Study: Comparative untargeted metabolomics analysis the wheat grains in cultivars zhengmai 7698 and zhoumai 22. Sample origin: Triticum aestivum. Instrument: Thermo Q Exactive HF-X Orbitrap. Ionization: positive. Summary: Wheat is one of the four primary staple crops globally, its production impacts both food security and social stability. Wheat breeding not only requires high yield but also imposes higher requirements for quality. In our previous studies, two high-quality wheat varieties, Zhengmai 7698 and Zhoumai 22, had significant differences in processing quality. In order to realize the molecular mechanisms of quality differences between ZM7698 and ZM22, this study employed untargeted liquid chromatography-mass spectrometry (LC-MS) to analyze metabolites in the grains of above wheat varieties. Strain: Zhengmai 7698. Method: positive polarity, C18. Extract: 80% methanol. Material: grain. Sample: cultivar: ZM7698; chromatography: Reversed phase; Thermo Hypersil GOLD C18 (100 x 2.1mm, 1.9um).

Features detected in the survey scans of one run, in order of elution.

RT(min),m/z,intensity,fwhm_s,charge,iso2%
8.50,520.2409,6.4e6,5,1,-
8.50,223.0636,5.4e6,5,-,-
8.50,424.8965,4.5e6,107,-,-
8.50,542.2488,4.0e6,5,1,-
8.50,313.0772,3.8e6,5,-,-
8.50,297.0460,3.3e6,5,-,-
8.52,380.3497,7.3e6,4,1,-
8.52,263.1981,3.4e6,5,-,-
8.53,443.3153,6.3e6,5,1,-
8.53,465.2976,5.6e6,6,1,-
8.53,365.1933,4.6e6,5,-,-
8.54,336.1844,9.2e6,11,1,-
8.54,395.2554,7.4e6,5,1,-
8.54,439.3183,6.2e6,6,1,-
8.54,373.2733,5.2e6,4,-,-
8.54,463.2818,5.1e6,8,1,-
8.54,331.2242,4.2e6,11,-,-
8.55,359.1717,1.9e7,4,2,-
8.55,337.2734,7.7e6,5,1,-
8.55,263.2368,7.0e6,5,-,-
8.55,769.3585,7.0e6,5,1,-
8.55,502.2900,6.9e6,5,1,-
8.55,353.2681,6.6e6,5,1,-
8.55,217.1951,6.6e6,11,1,-
8.55,355.2839,6.0e6,4,-,-
8.55,480.3076,4.9e6,5,1,-
8.55,763.3414,4.3e6,5,1,-
8.56,235.2056,1.6e7,10,1,-
8.56,295.2242,8.5e6,5,1,-
8.56,312.3622,6.6e6,5,1,-
8.56,597.4863,4.1e6,40,-,-
8.56,277.1377,3.2e6,5,-,-
8.57,675.5165,7.1e6,24,1,-
8.57,396.3703,3.4e6,20,-,-
8.58,303.1841,9.8e6,4,1,-
8.58,271.1581,3.3e6,4,-,-
8.59,374.3626,8.6e6,4,1,-
8.59,465.2818,5.4e6,5,1,-
8.60,333.2398,1.4e7,6,1,-
8.60,675.4225,9.3e6,16,-,-
8.61,585.3758,6.9e6,5,1,-
8.63,317.2085,9.1e6,5,1,-
8.64,133.0025,4.2e6,149,-,-
8.64,334.2714,3.7e6,9,-,-
8.65,284.3310,1.3e7,4,1,-
8.65,399.1785,1.2e7,5,1,-
8.66,846.5217,4.5e6,25,-,-
8.66,676.4257,4.0e6,15,-,-
8.67,465.3337,2.6e7,23,-,-
8.67,425.1091,1.2e7,19,1,19
8.67,294.2420,5.7e6,7,1,-
8.67,513.2822,4.0e6,6,-,-
8.68,468.3081,2.3e7,5,1,-
8.68,316.2245,2.0e7,8,1,-
8.68,850.5535,9.7e6,33,1,-
8.68,792.5295,4.7e6,25,-,-
8.69,352.2454,7.5e6,5,1,-
8.69,104.1073,5.8e6,7,-,-
8.69,322.2735,5.6e6,5,-,-
8.69,194.1151,3.2e6,4,-,-
8.69,277.2158,3.2e6,10,-,-
8.70,278.6390,1.7e7,5,2,-
8.70,608.2931,1.5e7,5,1,-
8.70,424.4873,4.3e6,5,1,-
8.70,595.3811,3.7e6,6,1,-
8.70,497.3599,3.3e6,19,1,-
8.71,481.2322,1.4e7,5,1,-
8.71,791.5268,9.7e6,26,-,-
8.71,602.2761,7.6e6,5,1,-
8.71,764.5192,6.4e6,32,1,-
8.71,553.2979,4.4e6,5,1,-
8.71,507.3285,4.3e6,6,-,-
8.71,551.3547,3.8e6,6,-,-
8.71,463.3021,3.7e6,6,-,-
8.71,676.2807,3.3e6,6,-,-
8.72,507.2717,9.5e6,4,1,-
8.72,529.2536,6.1e6,5,-,-
8.72,848.5373,5.3e6,34,-,-
8.72,351.1829,4.7e6,5,2,-
8.72,419.2763,4.6e6,6,-,-
8.72,477.2973,3.6e6,5,-,-
8.73,769.3584,2.2e7,5,1,8
8.73,355.2839,1.9e7,5,1,-
8.73,763.3414,1.5e7,5,1,-
8.73,245.2263,1.3e7,4,1,-
8.73,696.4155,1.1e7,5,1,-
8.73,301.2136,1.0e7,4,1,-
8.73,723.3535,8.2e6,5,1,-
8.73,717.3429,7.5e6,5,1,-
8.73,570.3200,6.2e6,4,1,-
8.73,399.7694,5.0e6,25,-,-
8.73,807.3051,4.0e6,5,1,-
8.73,373.2347,4.0e6,6,-,-
8.73,551.2355,3.6e6,5,-,-
8.74,477.4387,2.4e7,4,1,-
8.74,344.2106,1.8e7,4,1,-
8.74,312.1843,1.7e7,5,1,-
8.74,785.3234,7.9e6,5,1,-
8.74,698.3631,6.4e6,4,2,-
8.74,430.3892,5.1e6,4,-,-
